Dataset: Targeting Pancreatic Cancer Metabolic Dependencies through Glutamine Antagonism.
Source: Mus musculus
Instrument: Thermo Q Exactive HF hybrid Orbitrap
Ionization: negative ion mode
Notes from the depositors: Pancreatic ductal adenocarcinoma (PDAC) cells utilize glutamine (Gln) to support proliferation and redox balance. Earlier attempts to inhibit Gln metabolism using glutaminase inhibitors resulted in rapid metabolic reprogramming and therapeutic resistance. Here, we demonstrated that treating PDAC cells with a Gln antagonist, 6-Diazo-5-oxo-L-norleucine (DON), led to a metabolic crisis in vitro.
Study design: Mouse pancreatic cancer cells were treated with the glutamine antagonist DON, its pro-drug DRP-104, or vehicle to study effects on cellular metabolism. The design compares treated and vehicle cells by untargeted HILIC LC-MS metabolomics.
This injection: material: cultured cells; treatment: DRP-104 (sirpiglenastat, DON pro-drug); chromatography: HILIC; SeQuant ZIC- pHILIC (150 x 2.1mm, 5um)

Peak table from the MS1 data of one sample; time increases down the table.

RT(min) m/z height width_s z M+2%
0.12 155.070 9.6e4 7 - -
0.12 77.964 9.6e4 7 - -
0.12 161.035 9.6e4 7 - -
0.12 173.118 9.4e4 10 - -
0.12 108.044 9.2e4 6 - -
0.12 151.050 9.2e4 7 - -
0.12 113.023 9.1e4 7 - -
0.12 283.351 8.9e4 5 - -
0.12 99.007 8.8e4 7 - -
0.12 121.853 8.7e4 5 - -
0.12 128.052 8.7e4 5 - -
0.12 257.174 8.6e4 5 - -
0.12 185.154 8.5e4 9 - -
0.12 247.169 8.4e4 9 - -
0.12 141.055 8.4e4 11 - -
0.12 114.018 8.3e4 9 - -
0.12 83.049 8.2e4 7 - -
0.12 173.080 8.1e4 9 - -
0.12 145.050 8.1e4 5 - -
0.12 121.876 8.0e4 9 - -
0.12 97.028 7.9e4 9 - -
0.12 86.023 7.9e4 19 - -
0.12 159.066 7.9e4 4 - -
0.12 180.033 7.8e4 9 - -
0.12 155.045 7.8e4 10 - -
0.12 140.071 7.8e4 6 - -
0.12 98.965 7.8e4 7 - -
0.12 140.070 7.6e4 7 - -
0.12 72.008 7.6e4 4 - -
0.12 127.038 7.5e4 7 - -
0.12 225.185 7.4e4 5 - -
0.12 77.977 7.4e4 5 - -
0.12 140.034 7.3e4 7 - -
0.12 158.081 7.3e4 10 - -
0.12 180.988 6.8e4 7 - -
0.12 164.034 6.8e4 7 - -
0.12 77.987 6.7e4 9 - -
0.12 168.066 6.7e4 12 - -
0.12 167.071 6.6e4 9 - -
0.12 83.013 6.5e4 7 - -
0.12 182.045 6.5e4 7 - -
0.12 299.258 6.5e4 7 - -
0.12 251.200 6.5e4 14 - -
0.12 100.039 6.3e4 11 - -
0.12 78.009 6.2e4 4 - -
0.12 100.003 6.0e4 5 - -
0.12 152.045 5.9e4 7 - -
0.12 138.055 5.9e4 5 - -
0.12 307.263 5.8e4 7 - -
0.12 164.071 5.8e4 9 - -
0.12 305.247 5.8e4 11 - -
0.12 170.081 5.7e4 5 - -
0.12 105.018 5.6e4 9 - -
0.12 141.091 5.5e4 9 - -
0.12 209.117 5.5e4 11 - -
0.12 283.180 5.4e4 14 - -
0.12 215.164 5.4e4 10 - -
0.12 77.997 5.3e4 9 - -
0.12 155.106 5.3e4 7 - -
0.12 487.591 5.2e4 9 - -
0.12 77.974 5.1e4 9 - -
0.12 120.069 5.1e4 12 - -
0.12 374.244 5.0e4 7 - -
0.12 150.055 5.0e4 9 - -
0.12 78.001 4.9e4 5 - -
0.12 241.180 4.9e4 7 - -
0.12 215.128 4.9e4 7 - -
0.12 172.105 4.8e4 11 - -
0.12 77.995 4.8e4 4 - -
0.12 249.148 4.7e4 9 - -
0.12 77.972 4.7e4 7 - -
0.12 213.112 4.6e4 4 - -
0.12 135.030 4.5e4 7 - -
0.12 285.133 4.5e4 12 - -
0.12 153.030 4.5e4 5 - -
0.12 172.096 4.5e4 5 - -
0.12 78.005 4.5e4 6 - -
0.12 153.091 4.4e4 9 - -
0.12 184.060 4.3e4 9 - -
0.12 311.295 4.3e4 5 - -
0.12 144.110 4.3e4 11 - -
0.12 239.201 4.3e4 6 - -
0.12 188.071 4.2e4 15 - -
0.12 128.070 4.1e4 9 - -
0.12 271.190 3.8e4 10 - -
0.12 181.086 3.5e4 9 - -
0.12 77.986 3.4e4 5 - -
0.12 255.196 3.4e4 5 - -
0.12 132.867 3.4e4 16 - -
0.12 168.102 3.3e4 7 - -
0.12 134.864 3.3e4 16 - -
0.12 121.811 3.2e4 14 - -
0.12 283.227 3.2e4 9 - -
0.12 139.013 3.1e4 9 - -
0.12 487.242 3.1e4 10 - -
0.12 156.066 3.1e4 18 - -
0.12 153.055 3.1e4 9 - -
0.12 211.096 3.1e4 9 - -
0.12 78.003 3.0e4 10 - -
0.12 183.101 2.9e4 15 - -
0.12 156.065 2.8e4 15 - -
0.14 135.944 1.9e5 7 - -
0.14 127.014 1.7e5 9 - -
0.14 206.046 1.4e5 8 - -
0.14 121.835 1.4e5 7 - -
0.14 255.158 1.2e5 8 - -
0.14 330.999 1.1e5 6 - -
0.14 77.978 1.1e5 5 - -
0.14 78.000 1.0e5 7 - -
0.14 135.044 9.7e4 9 - -
0.14 80.011 9.5e4 5 - -
0.14 205.159 9.5e4 11 - -
0.14 171.019 9.3e4 11 - -
0.14 77.989 9.1e4 9 - -
0.14 137.035 8.8e4 11 - -
0.14 96.976 8.5e4 8 - -
0.14 312.010 7.7e4 6 - -
0.14 121.880 7.5e4 6 - -
0.14 154.946 7.2e4 5 - -
0.14 163.060 7.1e4 11 - -
0.14 146.024 7.0e4 11 - -
0.14 78.000 6.3e4 11 - -
0.14 272.018 6.1e4 10 - -
0.14 77.979 5.9e4 6 - -
0.14 255.308 5.8e4 12 - -
0.14 110.071 5.0e4 10 - -
0.14 211.133 5.0e4 11 - -
0.14 77.966 5.0e4 11 - -
0.14 242.175 4.9e4 6 - -
0.14 250.036 4.2e4 9 - -
0.14 139.050 4.0e4 7 - -
0.14 77.988 3.9e4 8 - -
0.14 152.034 3.8e4 6 - -
0.14 103.997 3.7e4 7 - -
0.14 154.050 3.6e4 9 - -
0.14 77.993 3.6e4 7 - -
0.14 138.018 3.5e4 12 - -
0.14 116.079 3.4e4 6 - -
0.14 183.138 3.3e4 7 - -
0.14 77.992 2.9e4 12 - -
0.17 112.050 1.7e5 13 - -
0.17 239.058 1.1e5 9 - -
0.17 235.169 9.9e4 16 - -
0.17 114.055 7.9e4 9 - -
0.17 166.014 7.6e4 12 - -
0.17 223.027 6.7e4 11 - -
0.17 121.833 5.9e4 11 - -
0.17 77.999 5.9e4 8 - -
0.17 487.420 4.2e4 7 - -
0.17 78.010 4.0e4 7 - -
0.17 212.833 2.8e4 13 - -
0.20 170.996 9.8e4 8 - -
0.20 116.933 9.7e4 8 - -
0.20 220.146 5.3e4 16 - -
0.20 127.982 5.0e4 12 - -
0.20 161.045 4.6e4 11 - -
0.20 219.234 4.0e4 13 - -
0.20 264.159 3.8e4 9 - -
0.20 166.040 2.8e4 12 - -
0.23 121.039 5.3e4 25 - -
0.26 93.018 1.2e5 8 - -
0.26 93.999 3.1e4 12 - -
0.28 106.059 7.6e4 7 - -
0.28 121.857 5.2e4 12 - -
0.28 121.879 3.2e4 19 - -
0.28 256.085 2.9e4 17 - -
0.30 68.013 5.4e4 19 - -
0.30 142.025 3.1e4 17 - -
0.32 82.029 8.9e4 18 - -
0.32 136.050 8.1e4 7 - -
0.32 167.056 6.5e4 20 - -
0.32 121.040 4.8e4 24 - -
0.32 134.035 3.8e4 8 - -
0.32 131.070 3.0e4 8 - -
0.35 139.006 7.4e4 23 - -
0.35 166.015 6.9e4 17 - -
0.35 127.983 5.1e4 17 - -
0.35 159.067 4.8e4 5 - -
0.39 106.059 8.6e4 7 - -
0.39 162.066 2.9e4 19 - -
0.41 166.014 7.8e4 8 - -
0.41 127.982 5.7e4 23 - -
0.41 96.055 4.6e4 39 - -
0.41 171.138 3.5e4 16 - -
0.41 162.959 3.5e4 20 - -
0.41 121.855 3.0e4 5 - -
0.41 138.066 2.9e4 32 - -
0.44 130.040 1.8e5 6 - -
0.44 157.051 1.8e5 7 1 -
0.44 148.050 1.8e5 11 - -
0.44 186.077 1.5e5 6 - -
0.44 136.050 1.4e5 15 - -
0.44 106.020 1.4e5 6 - -
0.44 147.067 1.3e5 9 - -
0.44 122.035 1.3e5 6 - -
0.44 134.035 1.1e5 14 - -
0.44 150.066 1.1e5 24 - -
0.44 175.061 1.1e5 7 - -
0.44 123.055 1.0e5 20 - -
0.44 198.077 8.2e4 7 - -
0.44 189.077 8.1e4 7 - -
0.44 172.062 7.9e4 6 - -
0.44 213.088 7.0e4 6 - -
0.44 162.067 5.9e4 17 - -
0.44 144.055 5.9e4 11 - -
0.44 124.050 5.8e4 25 - -
0.44 146.071 5.2e4 7 - -
0.44 225.088 5.2e4 6 - -
0.44 190.072 4.9e4 40 - -
0.44 173.083 4.2e4 24 - -
0.44 216.088 4.0e4 33 - -
0.44 185.082 3.9e4 47 - -
0.44 187.061 3.8e4 23 - -
0.44 108.038 3.6e4 7 - -
0.44 121.833 3.5e4 6 - -
0.44 228.088 3.3e4 12 - -
0.44 183.067 3.2e4 6 - -
0.44 160.051 3.2e4 32 - -
0.44 162.078 3.1e4 12 - -
0.44 174.078 3.1e4 7 - -
0.44 201.077 3.0e4 17 - -
0.44 107.024 2.9e4 16 - -
0.44 196.062 2.9e4 6 - -
0.44 165.078 2.8e4 8 - -
0.44 237.088 2.8e4 6 - -
0.44 116.024 2.7e4 17 - -
0.44 161.083 2.7e4 9 - -
0.44 158.045 2.7e4 11 - -
0.48 121.028 6.1e4 11 - -
0.50 168.049 5.4e4 27 - -
0.53 93.018 3.0e4 17 - -
0.55 106.060 1.1e5 15 - -
0.55 166.092 7.4e4 12 - -
0.55 77.999 2.6e4 17 - -
0.57 134.046 2.8e4 7 - -
0.59 167.057 8.1e4 19 - -
0.61 147.066 5.2e4 25 - -
0.61 107.055 4.1e4 11 - -
0.61 108.019 2.6e4 8 - -
0.64 90.008 6.9e4 19 - -
0.64 143.107 3.8e4 16 - -
0.68 139.006 8.0e4 17 - -
0.70 121.880 2.9e4 17 - -
0.75 162.067 2.9e4 18 - -
0.75 162.959 2.7e4 9 - -
0.77 148.050 1.6e5 8 - -
0.77 136.050 1.4e5 8 - -
0.77 157.051 1.3e5 8 - -
0.77 81.045 1.2e5 15 - -
0.77 159.067 9.6e4 12 1 -
0.77 166.014 7.7e4 20 - -
0.77 128.035 5.6e4 47 - -
0.77 177.077 5.3e4 9 - -
0.77 190.073 4.5e4 20 - -
0.77 121.856 4.2e4 12 - -
0.77 108.019 3.8e4 8 - -
0.77 146.071 3.8e4 15 - -
0.77 68.013 3.7e4 16 - -
0.77 121.878 3.6e4 18 - -
0.77 210.077 3.4e4 8 - -
0.77 173.045 3.2e4 9 - -
0.77 108.056 2.9e4 15 - -
0.77 138.066 2.9e4 20 - -
0.77 212.093 2.8e4 7 - -
0.77 121.040 2.6e4 18 - -
0.79 110.035 1.4e5 33 - -
0.79 172.061 4.6e4 39 - -
0.79 94.962 4.3e4 8 - -
0.79 121.835 3.4e4 11 - -
0.79 77.977 3.2e4 4 - -
0.79 78.000 3.1e4 9 - -
0.86 107.015 4.1e4 14 - -
0.86 125.035 2.7e4 20 - -
0.88 106.060 1.1e5 12 - -
0.88 106.020 9.3e4 11 - -
0.88 107.055 4.5e4 12 - -
0.90 121.028 3.7e4 67 - -
0.92 339.034 2.7e4 99 - -
0.94 106.019 3.5e4 11 - -
0.94 121.831 2.9e4 11 - -
0.97 93.017 2.9e4 30 - -
0.97 121.856 2.7e4 7 - -
1.01 139.006 1.0e5 21 - -
1.06 166.092 8.2e4 19 - -
1.06 94.996 4.5e4 19 - -
1.10 162.959 3.6e4 77 - -
1.10 93.017 3.2e4 5 - -
1.12 166.014 7.8e4 11 - -
1.12 127.982 6.1e4 5 - -
1.12 91.005 4.4e4 9 - -
1.12 94.962 4.4e4 11 - -
1.17 125.899 9.4e4 28 - -
1.21 128.035 5.8e4 28 - -
1.26 166.091 7.3e4 26 - -
1.28 94.996 4.4e4 15 - -
1.28 91.036 4.3e4 22 - -
1.33 318.948 3.0e4 75 - -
1.35 107.035 5.0e4 10 - -
1.37 232.924 2.9e4 99 - -
1.42 166.091 7.0e4 10 - -
1.42 166.014 6.3e4 13 - -
1.42 127.982 5.0e4 14 - -
1.42 94.962 3.6e4 10 - -
1.42 91.005 3.5e4 14 - -
1.44 196.866 1.8e5 71 - -
1.44 128.035 5.6e4 18 - -
1.44 329.287 4.5e4 125 - -
1.47 377.141 4.4e4 119 - -
1.47 129.012 4.2e4 74 - -
1.52 91.005 4.6e4 29 - -
1.52 89.041 4.0e4 46 - -
1.56 169.097 1.4e5 120 - -
1.59 167.057 1.5e5 87 - -
1.59 355.096 3.7e4 118 - -
1.61 91.037 4.7e4 25 - -
1.63 106.040 1.5e5 14 - -
1.63 224.802 2.9e4 63 - -
1.65 94.963 4.7e4 33 - -
1.81 166.091 8.0e4 16 - -
1.81 128.035 6.0e4 36 - -
1.81 94.996 4.6e4 16 - -
1.86 170.020 1.6e5 99 - -
1.97 225.908 3.2e4 77 - -
1.99 212.834 5.0e4 71 - -
2.01 168.049 1.1e5 76 - -
2.01 166.015 7.5e4 11 - -
2.01 166.093 6.3e4 5 - -
2.01 214.832 5.5e4 72 - -
2.01 94.963 4.4e4 13 - -
2.01 94.996 4.0e4 22 - -
2.04 279.009 4.7e4 79 - -
2.06 154.946 1.2e5 75 - -
2.06 205.831 9.1e4 67 1 31
2.06 166.014 8.2e4 27 - -
2.06 203.833 7.8e4 71 - -
2.06 127.983 6.8e4 41 - -
2.06 215.837 6.3e4 84 - -
2.06 120.995 5.6e4 78 - -
2.06 94.962 4.7e4 28 - -
2.06 339.097 3.0e4 93 - -
2.06 162.959 2.7e4 12 - -
2.13 139.006 1.9e5 64 - -
2.13 134.864 5.5e4 6 - -
2.15 125.899 1.8e5 13 - -
2.15 132.867 1.3e5 8 - -
2.17 180.033 4.2e4 76 - -
2.17 91.006 4.2e4 8 - -
2.19 127.896 4.8e4 8 - -
2.19 465.488 3.4e4 12 - -
2.19 581.369 3.3e4 16 2 -
2.21 810.526 6.3e4 26 1 -
2.21 567.354 2.8e4 7 2 -
2.24 463.263 1.2e5 15 2 -
2.24 758.495 6.7e4 24 1 -
2.24 793.500 6.3e4 15 - -
2.24 732.479 5.6e4 26 1 -
2.24 812.541 5.2e4 28 - -
2.24 871.531 4.2e4 22 1 -
2.24 93.018 4.2e4 79 - -
2.24 463.287 3.5e4 12 - -
2.24 580.362 3.1e4 18 2 -
2.24 529.388 2.7e4 12 - -
2.27 499.378 1.8e5 17 1 -
2.27 379.752 1.5e5 15 2 -
2.27 449.248 1.0e5 17 2 -
2.27 869.551 9.5e4 21 1 -
2.27 719.485 7.7e4 17 - -
2.27 462.255 7.0e4 15 2 -
2.27 797.531 6.4e4 19 - -
2.27 795.515 5.9e4 13 1 -
2.27 814.557 5.7e4 28 - -
2.27 865.498 4.9e4 11 1 -
2.27 487.422 4.4e4 9 - -
2.27 743.484 4.3e4 11 1 -
2.27 481.298 3.5e4 21 - -
2.27 448.242 2.7e4 9 - -
2.27 873.582 2.6e4 12 - -
2.31 835.531 1.7e5 30 1 -
2.31 479.282 1.7e5 16 1 -
2.31 787.529 1.7e5 31 - -
2.31 833.515 1.6e5 19 1 -
2.31 392.760 1.4e5 15 2 -
2.31 799.546 1.2e5 15 1 -
2.31 913.576 1.1e5 28 1 -
2.31 911.562 1.0e5 24 1 -
2.31 801.562 7.4e4 22 - -
2.31 909.545 7.1e4 19 1 -
2.31 473.281 6.7e4 22 - -
2.31 791.485 5.4e4 11 - -
2.31 961.327 4.2e4 12 - -
2.31 847.566 4.1e4 21 - -
2.31 817.500 4.0e4 10 - -
2.31 479.372 3.5e4 8 - -
2.31 903.556 3.1e4 15 - -
2.31 717.469 3.0e4 12 - -
2.31 842.588 3.0e4 12 - -
2.31 769.501 3.0e4 10 - -
2.31 759.517 2.9e4 9 - -
2.34 363.326 1.0e5 20 - -
2.34 77.998 9.1e4 13 - -
